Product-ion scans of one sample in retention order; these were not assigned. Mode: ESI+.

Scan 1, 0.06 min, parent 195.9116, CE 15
53.8924, 37; 53.9398, 42; 64.0887, 41; 89.0812, 35; 98.1293, 67; 101.8871, 56; 111.9683, 44; 120.9513, 62; 136.9216, 29; 138.9498, 100; 153.9358, 40; 156.8918, 37; 156.9628, 62; 161.9499, 42; 162.9749, 56; 171.1068, 54; 181.0618, 40; 186.8508, 44

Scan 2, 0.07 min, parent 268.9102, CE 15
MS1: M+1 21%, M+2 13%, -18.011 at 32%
116.0365, 17; 118.9227, 25; 119.0371, 25; 133.8760, 30; 139.8676, 22; 140.8758, 23; 142.9927, 19; 149.9045, 17; 150.9142, 17; 153.0179, 22; 157.8919, 29; 161.0434, 22; 170.8672, 26; 170.9083, 28; 192.8712, 33; 204.8143, 28; 204.8612, 22; 209.8718, 45; 210.8770, 100; 210.8859, 23; 211.2470, 23; 218.9259, 23; 221.8459, 23; 222.8982, 32; 225.8992, 23; 228.8882, 33; 248.8260, 29; 261.2239, 19

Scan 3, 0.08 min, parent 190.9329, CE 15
104.9604, 22; 121.0770, 32; 132.9036, 100; 150.0627, 22; 150.0787, 25; 170.9118, 28; 178.0689, 28

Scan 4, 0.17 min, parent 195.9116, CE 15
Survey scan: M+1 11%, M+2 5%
78.9545, 44; 82.0675, 34; 84.9378, 29; 100.8997, 76; 109.0754, 56; 109.8747, 27; 117.9335, 49; 118.0570, 27; 120.9513, 54; 126.8943, 25; 145.0910, 32; 156.9629, 51; 160.8986, 100; 160.9397, 90; 161.8051, 34; 164.0327, 24; 173.0822, 41; 181.9911, 29; 193.8030, 61; 194.0408, 47

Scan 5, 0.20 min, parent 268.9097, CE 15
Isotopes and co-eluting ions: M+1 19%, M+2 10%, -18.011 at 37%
133.0316, 15; 134.9098, 18; 138.9498, 24; 141.8815, 41; 144.8680, 21; 150.9156, 41; 153.8659, 21; 167.9140, 19; 167.9344, 18; 171.8765, 20; 174.8983, 24; 182.9346, 18; 194.8637, 23; 194.9263, 17; 196.1471, 24; 204.8387, 38; 209.8754, 16; 210.1200, 59; 210.8828, 100; 211.8684, 14; 211.9728, 23; 216.8274, 21; 220.8813, 14; 226.8988, 15; 228.8896, 28; 246.9027, 26; 247.8996, 17; 265.8046, 16

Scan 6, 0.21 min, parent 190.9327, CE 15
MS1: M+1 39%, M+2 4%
72.9370, 42; 104.9594, 56; 107.0500, 25; 132.9058, 100; 133.9058, 32; 134.8939, 28; 149.0571, 42; 150.9113, 12; 150.9169, 59; 151.9167, 42; 178.0735, 21

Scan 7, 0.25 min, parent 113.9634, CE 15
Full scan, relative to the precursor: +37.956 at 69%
58.4892, 35; 66.2043, 25; 68.0287, 25; 78.4821, 76; 82.5644, 100; 83.0998, 76; 83.7240, 29; 88.5978, 27; 109.0855, 31; 109.6899, 64

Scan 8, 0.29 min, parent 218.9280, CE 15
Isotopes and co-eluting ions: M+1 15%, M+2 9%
72.9436, 21; 115.0546, 37; 116.0588, 29; 128.0627, 30; 129.0627, 22; 131.9166, 66; 133.9143, 20; 136.9332, 20; 143.0764, 100; 150.9159, 25; 178.9093, 42; 194.8636, 28

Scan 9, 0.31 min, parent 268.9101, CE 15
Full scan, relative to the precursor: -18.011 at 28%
86.0086, 68; 112.9053, 16; 113.9402, 28; 124.8282, 33; 130.9107, 17; 149.9046, 29; 155.8593, 32; 158.0079, 19; 170.0540, 25; 173.8678, 35; 182.9348, 33; 188.9090, 25; 192.8727, 52; 193.8734, 26; 193.9874, 19; 198.8130, 34; 210.8500, 18; 210.8795, 44; 210.8881, 24; 211.8805, 33; 219.8825, 22; 224.9966, 19; 226.1078, 35; 230.8814, 100; 232.8733, 22; 236.1267, 36; 241.1217, 21; 252.2911, 19

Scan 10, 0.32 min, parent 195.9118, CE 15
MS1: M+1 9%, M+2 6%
53.9389, 36; 119.9532, 88; 122.9546, 69; 132.9024, 33; 134.9016, 62; 138.9654, 67; 150.0744, 100

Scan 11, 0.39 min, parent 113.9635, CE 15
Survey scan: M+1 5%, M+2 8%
67.0489, 84; 68.9602, 94; 77.0949, 97; 97.0798, 100

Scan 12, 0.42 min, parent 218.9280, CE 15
116.9104, 49; 122.9146, 98; 128.9109, 43; 131.9153, 40; 132.9036, 59; 133.0877, 48; 133.9034, 51; 133.9087, 69; 136.0234, 75; 136.9323, 47; 146.9198, 45; 148.9167, 100; 149.9067, 77; 151.9221, 90; 152.0757, 75; 160.0502, 43; 180.0926, 57; 180.9702, 83; 192.9479, 40; 194.0859, 38; 217.0909, 83

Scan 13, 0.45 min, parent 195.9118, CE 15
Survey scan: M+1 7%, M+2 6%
72.9363, 44; 105.8493, 92; 107.8528, 44; 118.9194, 42; 128.9005, 46; 133.9115, 55; 136.9310, 32; 138.9504, 49; 138.9633, 100; 138.9672, 71; 153.0716, 53; 154.9142, 95

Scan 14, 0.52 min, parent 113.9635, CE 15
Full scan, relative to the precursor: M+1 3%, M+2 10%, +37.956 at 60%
58.0677, 100; 70.0324, 81; 72.9613, 79; 80.9972, 62; 95.9043, 79

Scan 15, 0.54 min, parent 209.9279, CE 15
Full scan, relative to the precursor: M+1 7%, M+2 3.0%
71.9493, 12; 72.9370, 11; 96.8768, 39; 97.9806, 28; 113.9051, 16; 130.9064, 33; 132.9032, 99; 133.9042, 10; 133.9107, 14; 134.9022, 26; 149.9068, 100; 150.9075, 10; 150.9144, 78; 150.9323, 15; 150.9866, 17; 151.8987, 9; 151.9113, 21; 151.9171, 12; 152.0620, 16; 153.9138, 15; 167.9150, 46; 168.0867, 14; 168.9169, 32; 169.9079, 15; 169.9219, 18; 172.9195, 10; 173.9254, 21; 190.9218, 31

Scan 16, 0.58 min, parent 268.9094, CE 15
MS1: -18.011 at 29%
104.0290, 48; 112.8989, 70; 120.9513, 36; 122.1101, 88; 123.8718, 100; 125.0170, 52; 128.8970, 58; 137.8955, 52; 147.0111, 54; 157.8870, 38; 172.8578, 42; 184.0762, 46; 198.9298, 66; 201.0690, 48; 204.2473, 50; 206.2167, 46; 210.8798, 49; 210.8875, 36; 212.8279, 36; 212.8383, 40; 213.1577, 48; 224.0277, 38; 229.1321, 40; 229.7460, 40; 234.8277, 38; 245.7913, 38; 249.9414, 46; 256.8638, 74

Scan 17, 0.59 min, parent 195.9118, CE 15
109.9595, 100; 111.9574, 25; 124.8936, 26; 140.8950, 43; 143.0715, 34; 146.8985, 23; 156.0425, 25; 156.9576, 66; 158.9102, 30; 159.9505, 60; 190.9175, 41

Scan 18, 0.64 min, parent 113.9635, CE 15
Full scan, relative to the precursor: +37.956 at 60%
53.7942, 43; 55.5872, 40; 64.7395, 44; 73.1318, 62; 74.1482, 44; 89.7955, 40; 90.0585, 33; 92.6699, 47; 96.1499, 100; 100.5697, 46; 102.0226, 36; 109.3392, 31; 110.0528, 36

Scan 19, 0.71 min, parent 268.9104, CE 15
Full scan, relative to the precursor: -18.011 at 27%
72.9363, 40; 116.9103, 17; 122.0879, 20; 128.8730, 15; 132.9046, 37; 133.8998, 41; 138.9165, 18; 139.8635, 35; 155.8663, 36; 168.9265, 27; 169.1385, 31; 170.7934, 48; 183.1516, 22; 189.8862, 21; 190.1091, 24; 192.8692, 100; 200.9677, 16; 206.8701, 21; 209.8722, 19; 210.8779, 28; 210.8862, 18; 210.9071, 19; 211.7956, 17; 228.8887, 28; 230.8904, 57; 233.2501, 33; 239.9584, 17; 248.8328, 17

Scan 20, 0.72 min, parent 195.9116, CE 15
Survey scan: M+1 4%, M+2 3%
72.9871, 33; 136.9195, 56; 138.9641, 100; 182.1069, 38; 194.1020, 36

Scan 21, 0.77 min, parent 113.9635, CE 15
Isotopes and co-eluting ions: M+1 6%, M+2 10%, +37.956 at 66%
70.9894, 92; 73.8750, 50; 80.9423, 100; 99.0133, 74

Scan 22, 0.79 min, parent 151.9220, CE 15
72.9355, 47; 113.9632, 64; 130.6783, 100; 132.5562, 69; 136.9323, 44; 137.7006, 69

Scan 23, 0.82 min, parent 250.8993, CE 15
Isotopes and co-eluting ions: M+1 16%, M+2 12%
117.9155, 19; 130.9099, 16; 132.9012, 22; 132.9055, 47; 132.9717, 8; 133.9113, 58; 134.8990, 12; 134.9116, 11; 140.9122, 8; 148.9088, 9; 149.9017, 19; 149.9084, 56; 150.9145, 46; 151.9219, 100; 166.9356, 8; 167.9141, 14; 167.9198, 33; 168.9265, 22; 169.9309, 31; 170.9348, 10; 178.9071, 26; 184.9357, 9; 190.9282, 14; 191.9373, 17; 200.9262, 9; 206.0908, 13; 208.9416, 14; 223.8734, 9

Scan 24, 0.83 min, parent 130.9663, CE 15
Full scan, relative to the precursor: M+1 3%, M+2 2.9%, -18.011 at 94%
74.9392, 100

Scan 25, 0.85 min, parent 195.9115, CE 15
52.0098, 60; 82.0644, 51; 111.0565, 64; 111.9773, 100; 114.9392, 64; 117.9619, 66; 135.8245, 30; 139.0193, 64; 156.8928, 36; 166.9219, 45; 182.1754, 83; 194.2203, 62

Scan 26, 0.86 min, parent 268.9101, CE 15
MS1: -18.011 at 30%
93.0575, 29; 97.9552, 46; 107.8992, 46; 111.8918, 37; 133.1486, 27; 149.9215, 30; 150.9135, 31; 165.8961, 88; 171.1517, 59; 171.9853, 31; 173.1107, 39; 174.9032, 28; 178.9097, 52; 182.9339, 64; 183.9999, 31; 185.8839, 34; 187.0412, 28; 187.0958, 36; 188.8756, 36; 191.8112, 37; 192.8632, 34; 192.8715, 77; 196.1665, 43; 210.8818, 100; 211.8836, 31; 213.8183, 28; 236.8822, 27; 243.9204, 41

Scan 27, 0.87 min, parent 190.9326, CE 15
60.9880, 11; 77.0381, 31; 102.9009, 9; 107.0493, 100; 116.9271, 9; 130.0662, 12; 132.8944, 7; 132.9061, 26; 135.0428, 33; 135.0533, 12; 150.9157, 8; 161.8186, 11; 170.9152, 7; 182.9362, 24

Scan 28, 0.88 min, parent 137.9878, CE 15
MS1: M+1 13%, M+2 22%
80.9880, 20; 98.9611, 100; 98.9652, 21

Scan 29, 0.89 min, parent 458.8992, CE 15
70.0279, 54; 96.0422, 39; 98.0889, 63; 175.1203, 67; 243.0848, 57; 252.9327, 100; 268.8199, 46; 277.7972, 52; 287.1317, 46; 296.7690, 35; 317.8086, 35; 319.8221, 72; 322.7563, 35; 327.7702, 76; 330.2738, 37; 333.7797, 48; 344.7701, 41; 344.7921, 37; 345.2726, 39; 346.8201, 70; 349.0352, 61; 358.7769, 48; 371.8046, 41; 372.2538, 41; 373.1132, 50; 380.2534, 72; 393.7314, 41; 393.7781, 37

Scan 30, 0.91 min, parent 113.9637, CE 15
50.9671, 78; 71.9405, 76; 87.0293, 100; 112.0838, 35

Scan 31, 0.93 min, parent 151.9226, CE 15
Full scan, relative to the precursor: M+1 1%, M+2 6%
72.9362, 100; 137.0602, 55

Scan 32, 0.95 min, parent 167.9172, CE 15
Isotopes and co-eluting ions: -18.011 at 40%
89.9401, 100; 93.0573, 94; 94.9642, 71; 129.0716, 91; 130.9656, 74

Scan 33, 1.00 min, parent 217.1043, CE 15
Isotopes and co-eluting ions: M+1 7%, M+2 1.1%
70.9807, 43; 112.9903, 64; 112.9948, 29; 114.9548, 24; 114.9806, 26; 115.0558, 38; 116.9298, 67; 130.9081, 26; 132.9041, 61; 133.0779, 22; 133.9017, 49; 137.8942, 52; 137.9815, 20; 138.9495, 33; 138.9626, 38; 138.9688, 22; 139.8671, 20; 156.1452, 29; 178.9112, 42; 180.8882, 36; 191.8743, 94; 196.9651, 70; 200.9951, 23; 202.0456, 36; 202.0653, 59; 204.0799, 22; 205.0832, 32; 217.1069, 100

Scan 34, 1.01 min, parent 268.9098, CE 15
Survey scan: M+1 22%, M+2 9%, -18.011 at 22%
72.9361, 16; 84.9583, 13; 100.9672, 10; 114.9821, 14; 123.9294, 15; 124.9654, 11; 132.9037, 100; 133.9095, 11; 134.9006, 10; 148.9212, 29; 149.9067, 18; 150.9131, 28; 150.9185, 41; 155.0002, 17; 174.1272, 14; 176.9237, 22; 187.9274, 13; 191.9407, 33; 192.8678, 33; 194.8687, 13; 202.0305, 10; 204.0846, 20; 209.8912, 14; 210.8799, 79; 211.8773, 12; 225.0293, 16; 228.8894, 20; 249.0377, 10

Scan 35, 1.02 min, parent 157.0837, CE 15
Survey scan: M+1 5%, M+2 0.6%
70.9575, 70; 97.9687, 52; 112.9771, 56; 113.9658, 66; 144.0561, 100

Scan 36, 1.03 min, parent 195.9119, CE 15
88.9399, 43; 94.9433, 45; 97.9698, 82; 112.9676, 100; 120.9528, 86; 120.9571, 24; 130.9707, 48

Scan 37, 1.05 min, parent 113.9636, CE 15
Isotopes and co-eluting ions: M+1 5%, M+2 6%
72.9388, 43; 82.9697, 100; 85.1096, 31; 102.8913, 47

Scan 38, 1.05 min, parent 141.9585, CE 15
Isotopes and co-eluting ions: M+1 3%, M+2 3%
69.0189, 33; 74.0405, 70; 97.9698, 24; 102.0142, 100; 118.9705, 31

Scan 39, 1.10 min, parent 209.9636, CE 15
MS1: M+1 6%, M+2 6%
80.0574, 12; 83.9301, 19; 87.9082, 15; 94.0680, 17; 116.9084, 22; 130.9606, 16; 132.8959, 16; 132.9033, 100; 133.9020, 12; 134.8836, 19; 134.8937, 38; 138.0052, 24; 150.9156, 26; 151.9059, 21; 152.9053, 61; 168.9246, 61; 179.0733, 12; 191.7901, 20; 191.9366, 21; 191.9437, 21; 194.8726, 17; 200.1371, 45; 203.9980, 18

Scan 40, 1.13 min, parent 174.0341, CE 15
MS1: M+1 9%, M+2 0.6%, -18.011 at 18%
70.9581, 54; 105.0704, 100; 114.9818, 62; 116.9292, 58; 138.9507, 58; 157.0656, 62; 170.1929, 58

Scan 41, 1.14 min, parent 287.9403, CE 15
96.9208, 20; 112.9716, 13; 116.9321, 14; 125.9786, 16; 127.1469, 17; 131.9850, 10; 132.9040, 63; 134.8971, 14; 149.0633, 11; 149.9072, 61; 149.9322, 13; 150.9116, 21; 150.9166, 45; 151.1900, 12; 151.9142, 15; 151.9197, 36; 156.0228, 18; 162.1273, 11; 167.9142, 11; 167.9194, 16; 168.9233, 15; 169.8710, 12; 180.8499, 12; 210.8802, 100; 214.8595, 17; 227.8536, 16; 229.8801, 20; 275.8594, 15

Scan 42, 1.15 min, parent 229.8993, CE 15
72.9335, 2; 72.9371, 6; 90.9474, 3; 113.9529, 3; 130.8955, 9; 130.9093, 3; 132.9037, 100; 133.1607, 5; 143.8926, 8; 144.8699, 4; 148.9225, 4; 150.9143, 37; 152.9183, 7; 156.8912, 4; 170.9899, 3; 172.8633, 3; 173.9264, 5; 188.1067, 8; 191.9399, 21; 196.8868, 7; 211.9945, 8

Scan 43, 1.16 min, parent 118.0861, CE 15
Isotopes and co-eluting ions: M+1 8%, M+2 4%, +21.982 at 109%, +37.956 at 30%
118.0877, 100

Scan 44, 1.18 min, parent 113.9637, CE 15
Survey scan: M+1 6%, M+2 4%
74.9704, 40; 75.0529, 100; 76.9560, 40; 79.9009, 27; 86.8992, 44

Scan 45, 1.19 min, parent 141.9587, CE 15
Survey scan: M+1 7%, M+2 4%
51.0938, 59; 58.7454, 69; 97.9684, 52; 99.0477, 100; 120.6506, 97; 128.0656, 86; 140.4534, 66

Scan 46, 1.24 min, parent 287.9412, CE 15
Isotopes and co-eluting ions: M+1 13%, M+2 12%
72.9373, 13; 88.9980, 13; 125.0048, 16; 131.9855, 15; 132.9041, 100; 133.9032, 17; 133.9119, 23; 141.8603, 12; 149.9057, 17; 150.9149, 75; 151.9218, 13; 168.9266, 33; 185.8851, 13; 192.8734, 17; 192.9631, 25; 194.9368, 12; 195.1178, 23; 209.8758, 17; 210.8820, 35; 218.1075, 16; 218.9855, 12; 219.2314, 12; 221.0896, 13; 223.2847, 11; 224.2059, 35; 247.8959, 13; 254.8397, 12; 276.9081, 27

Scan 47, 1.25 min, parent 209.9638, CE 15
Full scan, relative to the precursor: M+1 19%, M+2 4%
72.9624, 32; 84.9606, 19; 116.9954, 14; 118.0409, 24; 132.9046, 100; 134.9040, 20; 134.9434, 14; 144.8943, 35; 150.9155, 52; 152.8962, 20; 152.9036, 25; 165.0685, 17; 166.0810, 19; 167.9188, 19; 168.9264, 22; 173.9323, 17; 180.0772, 20; 189.8158, 29; 191.9427, 18

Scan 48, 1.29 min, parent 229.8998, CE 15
96.9761, 7; 119.8733, 4; 132.9043, 100; 146.9194, 4; 147.9251, 3; 148.9094, 6; 150.9122, 33; 150.9186, 6; 151.9161, 11; 151.9217, 4; 168.9249, 27; 173.9312, 13; 174.1892, 4; 179.0090, 5; 186.9374, 6; 191.9355, 5; 218.8337, 4

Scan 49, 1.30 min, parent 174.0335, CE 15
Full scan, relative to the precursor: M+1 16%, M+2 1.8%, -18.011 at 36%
70.9594, 83; 97.9672, 83; 113.9623, 83; 120.9538, 83; 162.1078, 100

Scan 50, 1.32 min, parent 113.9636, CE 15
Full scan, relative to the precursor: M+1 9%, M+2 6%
71.0672, 100; 85.0954, 63; 86.0284, 24; 88.0746, 27

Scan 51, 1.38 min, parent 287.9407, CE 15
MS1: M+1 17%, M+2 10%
72.9362, 39; 96.9601, 22; 111.9059, 45; 113.9728, 23; 132.9047, 52; 133.9056, 51; 133.9108, 25; 133.9162, 19; 149.9054, 47; 150.9141, 74; 151.9220, 77; 152.9155, 100; 167.9144, 67; 168.9265, 26; 171.8618, 19; 172.8610, 19; 195.9377, 19; 197.2148, 28; 208.9542, 32; 209.8712, 39; 209.8777, 54; 209.9663, 26; 210.8785, 94; 217.1465, 63; 227.8840, 24; 228.0323, 22; 229.1627, 25; 269.2108, 33

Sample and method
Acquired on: Waters SYNAPT G2-S
